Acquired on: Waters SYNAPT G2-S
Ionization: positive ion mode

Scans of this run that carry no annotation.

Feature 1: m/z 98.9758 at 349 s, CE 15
92.455 100

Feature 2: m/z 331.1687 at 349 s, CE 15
331.171 100
160.013 99
99.057 94
287.026 75
83.087 58
305.697 58
155.958 43
149.075 36
99.053 21

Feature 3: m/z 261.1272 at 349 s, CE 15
90.019 100
70.027 39
184.097 33

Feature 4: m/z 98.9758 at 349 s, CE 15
64.308 100
63.752 84

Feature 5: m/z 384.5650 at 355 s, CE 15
136.061 100
137.058 55
261.132 43
327.111 37
310.662 30
154.123 21
192.045 20
322.058 19
366.285 19
129.898 19
102.038 18
261.126 16
132.048 15

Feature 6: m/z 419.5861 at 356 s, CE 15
136.062 100
261.127 69
142.085 12
159.059 11
331.167 11
119.037 9
243.116 8
88.022 7
184.100 6
99.055 6
137.061 5
262.129 5
132.049 4
114.040 4
341.097 4
130.033 4
263.128 4
98.982 4

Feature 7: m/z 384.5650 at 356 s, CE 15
136.061 100
119.036 85
184.098 75
63.007 71
73.026 58
258.881 50
157.042 46
331.065 46
312.053 35
261.120 29

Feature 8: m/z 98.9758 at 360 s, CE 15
73.090 100
63.993 74
66.077 71
87.085 50

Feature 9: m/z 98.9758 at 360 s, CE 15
94.874 100

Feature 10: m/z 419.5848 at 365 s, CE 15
136.063 100
261.127 44
159.059 22
99.057 17
132.051 17
331.164 13
341.094 12
129.982 10
163.072 10
259.115 9
125.070 8
225.867 8
261.140 8
185.100 8
206.067 8
333.163 8
97.030 7
102.040 7

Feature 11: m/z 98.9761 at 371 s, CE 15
93.273 100
66.095 98
54.212 77
63.202 60
54.103 52
52.695 50
83.992 48
54.191 44
88.792 44
90.412 37
54.130 31
66.154 29

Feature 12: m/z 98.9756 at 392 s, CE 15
50.610 100
78.373 58
56.652 34
80.869 34

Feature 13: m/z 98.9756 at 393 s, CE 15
84.167 100

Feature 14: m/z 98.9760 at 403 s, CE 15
62.763 100
62.012 86
85.062 72
83.420 54
92.468 50
59.189 42

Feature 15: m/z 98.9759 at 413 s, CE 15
74.859 100
72.249 55
76.187 54
86.948 52
90.134 45
59.731 25
66.358 19

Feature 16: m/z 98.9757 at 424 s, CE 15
93.711 100
64.584 94
86.997 88
78.679 72
68.565 69
86.589 44

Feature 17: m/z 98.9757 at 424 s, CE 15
69.346 100
84.291 30

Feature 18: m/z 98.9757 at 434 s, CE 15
74.993 100
96.625 77
67.920 67

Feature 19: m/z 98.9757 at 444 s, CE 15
83.126 100
79.952 57
62.864 35

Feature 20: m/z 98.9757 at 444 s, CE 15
95.933 100
76.348 55
54.594 35

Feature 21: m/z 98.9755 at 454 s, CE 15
69.091 100
72.017 73
90.987 45
65.046 41

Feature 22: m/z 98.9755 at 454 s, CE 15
67.308 100
81.274 54

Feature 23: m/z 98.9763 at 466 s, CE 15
81.827 100
52.620 86
76.190 78
81.584 69
54.629 56
58.635 51
52.480 47
59.415 44
50.836 31
68.856 26
80.665 25
81.711 21

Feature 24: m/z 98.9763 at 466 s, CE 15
90.334 100

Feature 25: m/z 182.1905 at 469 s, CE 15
122.883 100
88.093 81
182.192 76
123.147 45
163.077 43
135.937 38
100.111 33
153.148 33
161.148 33
100.983 28
141.944 26

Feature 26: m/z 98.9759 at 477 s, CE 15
65.875 100
52.902 53
54.731 27
94.857 23
56.729 20
60.790 18

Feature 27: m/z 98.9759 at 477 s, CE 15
71.438 100

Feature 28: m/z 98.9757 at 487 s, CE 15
59.948 100
82.079 73
95.898 65
70.887 62
53.016 61
59.958 33
89.007 19
79.087 18
84.871 16
86.099 15

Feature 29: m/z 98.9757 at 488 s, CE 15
83.935 100

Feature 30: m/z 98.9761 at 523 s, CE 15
71.374 100
93.360 27
74.046 20
67.317 19
77.705 17
50.961 14
50.330 13
81.964 11
87.157 11

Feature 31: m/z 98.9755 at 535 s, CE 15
86.881 100
71.048 78
77.057 77
61.941 72
82.926 70
80.921 52
95.045 40
58.906 39
55.005 38
63.079 38
75.050 33
94.999 32
60.889 30
60.066 29
62.981 23
95.933 22
74.895 17
96.918 16

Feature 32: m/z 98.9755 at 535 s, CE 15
65.287 100
58.929 38
94.908 37

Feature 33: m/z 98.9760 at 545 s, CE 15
77.959 100
93.965 82
79.076 77
59.067 65
64.082 58
71.095 51
83.978 44
76.876 39
84.937 33
51.923 31
58.969 27
96.012 26
78.065 23
56.062 23
54.045 19
81.014 17
94.956 16
89.989 15

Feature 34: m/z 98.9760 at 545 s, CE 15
59.983 100
59.077 89
58.079 71
82.894 60
54.958 57
57.001 53

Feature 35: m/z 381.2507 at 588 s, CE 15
169.915 100
348.679 64
291.340 59
107.059 40
320.125 38
112.991 36
240.232 36
338.731 29
323.240 24
289.162 20
210.068 18
242.883 17
274.110 17
221.099 15
241.237 14
281.348 13
346.763 13
221.048 12

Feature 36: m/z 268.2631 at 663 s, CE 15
268.264 100
197.041 72
99.860 46
234.945 45
99.935 40
109.941 32
52.942 30
119.966 27
118.967 26
71.071 24
140.178 23
246.956 22
260.829 22
97.002 19
69.965 19
212.164 19
210.207 18
252.194 17

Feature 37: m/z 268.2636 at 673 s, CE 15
211.009 100
253.315 57
177.997 52
80.079 51
95.994 50
266.124 49
245.042 48
265.985 46
212.003 45
252.800 45
66.967 44
190.930 40
225.932 37
244.212 37
250.259 37
209.837 36
54.911 36
114.094 35

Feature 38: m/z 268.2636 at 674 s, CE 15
268.262 100
245.793 17
201.777 15
243.898 11
200.081 7
116.058 7
194.820 7
95.086 5
249.157 5

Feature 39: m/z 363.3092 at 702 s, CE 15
262.068 100
359.915 88
361.708 77
119.858 60
220.817 59
337.391 59
306.278 58
246.202 57
294.325 56
225.963 55
307.268 50
335.321 50
285.309 48
263.203 47
321.009 44
90.867 43
249.013 43
140.889 42

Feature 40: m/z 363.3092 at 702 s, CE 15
296.877 100
196.974 85
232.736 73
318.371 68
213.202 60
302.982 48
84.082 42
239.085 42
260.974 37
304.249 35
201.804 33
244.839 30
328.183 30
347.093 30
258.908 27
348.115 27
342.912 25

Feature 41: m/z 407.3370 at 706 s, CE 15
258.718 100
210.954 76
312.784 72
92.955 69
240.098 62
210.977 56
305.353 56
327.714 56
220.113 55
360.257 55
117.015 54
400.949 53
311.274 51
320.859 49
266.272 48
309.173 48
295.804 47
298.268 47

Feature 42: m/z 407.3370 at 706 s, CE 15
391.796 100
265.167 98
377.023 83
378.772 75
366.248 70
372.202 62
401.183 58
170.861 55
288.161 55
334.765 48
101.041 40
348.881 40
215.902 38
356.323 38

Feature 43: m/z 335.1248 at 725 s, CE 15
82.882 100
325.201 72
305.674 67
230.861 66
230.921 65
175.223 63
219.264 63
78.089 62
276.851 61
154.156 59
302.973 56
253.048 54
299.367 54
113.056 52
214.157 52
317.943 50
220.199 49
309.058 49

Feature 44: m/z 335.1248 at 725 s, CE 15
319.290 100
148.162 88
250.264 78
300.916 60
306.338 58
56.035 53
274.152 48
320.190 44
125.887 38
151.139 34
225.167 30
70.021 29
320.279 28

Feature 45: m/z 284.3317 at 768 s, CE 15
284.331 100
143.072 11
233.238 4
157.101 3
107.876 2
196.159 2
69.070 2
111.896 2
271.830 2
141.175 1
86.073 1
226.217 1

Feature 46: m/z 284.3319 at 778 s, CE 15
284.332 100
239.911 3
270.159 3
232.285 2
197.091 2
122.932 2
242.075 2
102.884 2
147.036 2
252.721 2
220.978 2
246.918 2
240.944 2
133.888 1
210.845 1
195.193 1
258.919 1
262.195 1

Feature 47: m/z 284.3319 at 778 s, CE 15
284.331 100
117.070 6
131.085 4
276.883 4
240.234 3
165.084 2
225.108 2
129.066 2
182.957 2
92.011 2
127.018 2
91.103 1
214.122 1
242.736 1
173.132 1
175.019 1
204.097 1
249.233 1

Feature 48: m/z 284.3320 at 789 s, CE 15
284.332 100
92.049 3
116.970 2
82.042 2
244.158 1
259.132 1
206.984 1

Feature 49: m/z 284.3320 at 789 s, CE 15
284.332 100
67.055 2
180.086 2
240.236 2
268.181 2
276.973 2
182.097 2
252.094 1
182.019 1

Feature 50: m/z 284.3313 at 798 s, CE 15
284.332 100
175.910 3
203.107 2
127.907 2
260.732 2
117.936 2
248.894 2
194.904 2
240.076 2
277.734 2
220.072 1
51.907 1
183.214 1
151.055 1
54.042 1
99.003 1
241.005 1
238.932 1

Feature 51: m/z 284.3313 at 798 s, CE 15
284.332 100
186.785 1
206.837 1
221.200 1
275.989 1
216.027 1
262.292 1
160.087 1
228.185 1
280.306 1
51.968 1
251.829 1

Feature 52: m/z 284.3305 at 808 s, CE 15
284.332 100
284.326 36
230.034 6
258.769 6
197.109 5
203.261 5
269.716 5
232.243 5
240.230 5
145.825 4
124.105 4
51.997 4
273.777 4
132.039 4
105.949 4
133.132 4
240.261 4
55.055 3

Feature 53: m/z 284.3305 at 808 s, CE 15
284.332 100
268.305 5
230.908 4
238.059 3
148.108 3
183.864 2
81.015 2
257.766 2
192.133 2
241.954 2
231.889 2
139.924 2
268.180 2
53.893 2
143.166 1
233.144 1

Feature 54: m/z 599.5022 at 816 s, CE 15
599.507 100
321.021 27
268.026 20
319.708 20
325.991 17
501.025 17
516.488 17
143.110 16
82.946 15
328.009 15
526.955 14
283.192 14
565.116 14
157.121 14
586.714 13
309.701 13
59.904 13
430.038 12

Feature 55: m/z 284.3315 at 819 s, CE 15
284.330 100
246.853 6
236.132 5
262.285 5
200.864 5
54.046 5
190.157 5
224.875 5
275.059 5
119.849 5
153.083 5
280.842 4
140.018 4
178.175 4
230.812 4
184.114 4
191.012 4
93.908 4

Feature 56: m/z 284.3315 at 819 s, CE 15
284.332 100
267.760 5
158.118 4
162.070 4
157.150 3
217.182 2
65.944 2
231.077 2
240.233 2

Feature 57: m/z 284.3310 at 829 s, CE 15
284.331 100
57.048 8
267.005 7
112.906 6
231.170 6
61.011 6
227.888 6
89.061 5
266.011 5
95.987 5
262.293 5
184.051 5
95.085 5
208.860 5
249.906 5
133.103 4
105.902 4
191.042 4

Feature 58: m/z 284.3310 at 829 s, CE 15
284.331 100
240.232 9
217.148 8
146.083 5
157.043 4
260.869 4
237.133 4
244.258 3
210.132 3
165.160 3
276.925 3

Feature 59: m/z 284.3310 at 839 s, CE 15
284.332 100
150.832 14
192.131 11
64.904 10
67.029 10
248.876 9
240.089 9
87.077 9
173.101 9
278.817 9
67.037 8
238.948 8
81.056 8
64.970 8
208.170 8
212.804 8
221.121 7
52.953 7

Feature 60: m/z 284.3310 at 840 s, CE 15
284.329 100
174.170 13
242.239 12
97.992 8
271.170 7
227.124 7
263.905 7
147.120 6
182.216 6
86.094 6
93.040 5
258.709 5

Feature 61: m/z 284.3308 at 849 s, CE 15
284.332 100
134.096 22
68.899 19
158.193 17
281.866 14
72.070 12
95.095 12
167.839 12
81.964 11
252.082 11
245.104 10
111.852 10
186.848 10
84.952 10
154.161 10
178.035 9
208.943 9
199.064 9

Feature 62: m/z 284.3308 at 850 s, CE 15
284.331 100
198.099 11
240.229 8
95.072 7
137.006 7
243.070 5
182.153 5
225.125 5
257.167 5
217.182 5
252.937 5
120.091 5
160.879 5
161.100 5
189.103 4
226.212 4
276.729 3
152.066 3

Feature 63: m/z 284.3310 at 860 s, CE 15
284.332 100
189.918 33
89.891 30
91.067 26
128.081 25
178.979 23
155.901 22
82.916 18
177.849 16
268.248 16
130.871 16
106.901 16
265.192 15
140.911 15
244.253 15
182.841 14
136.141 14
77.084 14

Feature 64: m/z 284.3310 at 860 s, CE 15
284.333 100
171.806 21
180.864 13
190.819 8
244.837 7
239.055 7
141.057 6
255.914 6
218.192 5
213.034 5
109.050 4
169.093 4
216.076 4
261.267 4
192.861 4

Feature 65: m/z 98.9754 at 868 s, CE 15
88.048 100
59.090 48
83.117 28
53.066 25
95.130 17
73.071 16
59.898 13
84.973 13
57.898 12
96.045 12
92.956 10

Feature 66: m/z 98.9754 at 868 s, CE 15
54.802 100
66.251 100
64.355 95

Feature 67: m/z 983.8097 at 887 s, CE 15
928.517 100
904.268 86
966.922 57
845.853 52
948.975 46
257.875 40
970.077 40
885.330 35
156.126 32
960.563 31
110.058 31
147.843 30
931.766 30
981.043 29
67.918 29
929.382 29
976.796 27
940.914 26

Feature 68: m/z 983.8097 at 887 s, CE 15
982.282 100
747.706 79
172.942 69
981.944 55
851.376 50
551.480 42
454.857 41
978.293 41
688.370 40
959.864 38
359.706 35
718.635 35
647.274 34
690.596 33
955.604 33
361.080 30
835.677 30
968.768 30

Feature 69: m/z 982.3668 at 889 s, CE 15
886.083 100
973.825 69
58.000 60
958.157 57
921.357 53
932.073 50
221.249 49
120.883 49
120.090 49
936.705 49
943.711 49
123.136 46
430.158 46
924.864 43
875.917 42
741.988 40
928.354 39
869.080 37

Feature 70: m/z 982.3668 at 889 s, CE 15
491.525 100
966.011 89
934.841 71
974.731 70
942.023 54
961.373 52
965.378 52
970.267 48
683.247 45
526.315 43
963.410 41
897.243 39
818.692 38
935.302 38
934.206 38
573.691 37
844.769 35
347.937 35
